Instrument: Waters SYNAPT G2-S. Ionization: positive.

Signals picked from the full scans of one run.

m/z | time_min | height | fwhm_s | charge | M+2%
218.928 | 5.24 | 1.6e3 | 92 | - | -
151.923 | 5.24 | 1.6e3 | 88 | - | -
126.972 | 5.24 | 1.5e3 | 125 | - | -
233.078 | 5.24 | 1.0e3 | 20 | - | -
185.096 | 5.24 | 6.3e2 | 33 | - | -
371.205 | 5.24 | 5.0e2 | 23 | - | -
214.917 | 5.24 | 4.6e2 | 117 | - | -
220.112 | 5.24 | 2.5e2 | 35 | - | -
389.813 | 5.24 | 2.3e2 | 28 | - | -
297.167 | 5.29 | 1.9e3 | 33 | - | -
299.128 | 5.29 | 1.8e3 | 23 | - | -
192.949 | 5.29 | 1.3e3 | 56 | - | -
158.962 | 5.29 | 1.2e3 | 173 | - | -
117.935 | 5.29 | 1.2e3 | 113 | - | -
133.065 | 5.29 | 1.0e3 | 28 | - | -
309.937 | 5.29 | 8.4e2 | 59 | - | -
445.111 | 5.29 | 7.1e2 | 20 | - | -
149.060 | 5.29 | 5.5e2 | 31 | - | -
288.919 | 5.29 | 4.8e2 | 44 | - | -
187.127 | 5.29 | 4.3e2 | 124 | - | -
210.939 | 5.29 | 2.2e2 | 25 | - | -
175.076 | 5.35 | 2.0e3 | 15 | - | -
239.057 | 5.35 | 1.4e3 | 20 | - | -
231.060 | 5.35 | 1.3e3 | 28 | - | -
254.023 | 5.35 | 1.2e3 | 20 | - | -
305.185 | 5.35 | 9.6e2 | 90 | - | -
210.034 | 5.35 | 4.7e2 | 31 | - | -
207.110 | 5.35 | 4.1e2 | 36 | - | -
319.152 | 5.35 | 2.7e2 | 31 | - | -
131.962 | 5.35 | 2.2e2 | 41 | - | -
291.123 | 5.43 | 6.6e2 | 28 | - | -
124.956 | 5.43 | 5.2e2 | 84 | - | -
219.899 | 5.43 | 2.6e2 | 41 | - | -
185.927 | 5.43 | 2.5e2 | 20 | - | -
401.177 | 5.49 | 2.0e3 | 21 | - | -
112.956 | 5.49 | 1.7e3 | 144 | - | -
407.130 | 5.49 | 1.6e3 | 16 | - | -
236.938 | 5.49 | 1.4e3 | 100 | - | -
473.197 | 5.49 | 1.3e3 | 45 | - | -
181.933 | 5.49 | 1.0e3 | 88 | - | -
141.959 | 5.49 | 8.7e2 | 184 | - | -
346.186 | 5.49 | 2.1e2 | 23 | - | -
227.127 | 5.57 | 2.0e3 | 12 | - | -
345.176 | 5.57 | 9.0e2 | 16 | - | -
415.157 | 5.57 | 5.3e2 | 32 | - | -
150.915 | 5.57 | 4.1e2 | 79 | - | -
237.936 | 5.57 | 3.7e2 | 16 | - | -
425.141 | 5.62 | 1.4e3 | 36 | - | -
499.212 | 5.62 | 5.3e2 | 23 | - | -
385.150 | 5.70 | 7.1e2 | 40 | - | -
486.232 | 5.76 | 2.2e3 | 20 | - | -
145.065 | 5.76 | 1.8e3 | 20 | - | -
345.187 | 5.76 | 1.4e3 | 20 | - | -
447.125 | 5.76 | 1.2e3 | 28 | - | -
290.858 | 5.76 | 5.2e2 | 88 | - | -
153.055 | 5.82 | 2.3e3 | 24 | - | -
221.117 | 5.82 | 1.8e3 | 25 | - | -
221.080 | 5.82 | 1.4e3 | 25 | - | -
369.152 | 5.82 | 1.3e3 | 40 | - | -
421.145 | 5.82 | 6.2e2 | 20 | - | -
429.169 | 5.82 | 5.2e2 | 33 | - | -
239.128 | 5.82 | 5.2e2 | 37 | - | -
117.960 | 5.82 | 4.8e2 | 182 | - | -
169.102 | 5.90 | 2.1e3 | 25 | - | -
185.133 | 5.90 | 2.0e3 | 17 | - | -
229.123 | 5.90 | 1.9e3 | 66 | - | -
423.163 | 5.90 | 1.8e3 | 17 | - | -
201.127 | 5.90 | 1.5e3 | 62 | - | -
229.084 | 5.90 | 1.2e3 | 15 | - | -
203.107 | 5.90 | 1.2e3 | 37 | - | -
209.116 | 5.90 | 1.2e3 | 24 | - | -
137.097 | 5.96 | 1.3e3 | 25 | - | -
205.087 | 5.96 | 1.1e3 | 29 | - | -
265.141 | 5.96 | 8.2e2 | 25 | - | -
488.247 | 5.96 | 6.6e2 | 29 | - | -
387.162 | 6.04 | 2.0e3 | 41 | - | -
401.178 | 6.04 | 2.0e3 | 20 | - | -
427.157 | 6.04 | 1.8e3 | 29 | - | -
411.199 | 6.04 | 1.8e3 | 41 | - | -
433.147 | 6.04 | 1.1e3 | 41 | - | -
105.070 | 6.10 | 2.3e3 | 58 | - | -
107.086 | 6.10 | 2.1e3 | 25 | - | -
377.195 | 6.10 | 1.8e3 | 16 | - | -
221.154 | 6.10 | 1.6e3 | 66 | - | -
471.218 | 6.10 | 1.6e3 | 41 | - | -
365.193 | 6.10 | 1.3e3 | 74 | - | -
233.154 | 6.18 | 2.2e3 | 24 | - | -
435.162 | 6.18 | 2.0e3 | 46 | - | -
483.145 | 6.18 | 1.9e3 | 12 | - | -
311.146 | 6.18 | 1.9e3 | 20 | - | -
203.070 | 6.18 | 1.8e3 | 24 | - | -
537.264 | 6.18 | 9.5e2 | 29 | - | -
235.094 | 6.18 | 9.4e2 | 37 | - | -
236.169 | 6.18 | 8.2e2 | 66 | - | -
159.081 | 6.18 | 7.3e2 | 62 | - | -
409.219 | 6.18 | 6.4e2 | 34 | - | -
481.201 | 6.18 | 6.2e2 | 32 | - | -
179.106 | 6.24 | 2.0e3 | 37 | - | -
189.091 | 6.24 | 1.9e3 | 41 | - | -
297.167 | 6.24 | 1.8e3 | 24 | - | -
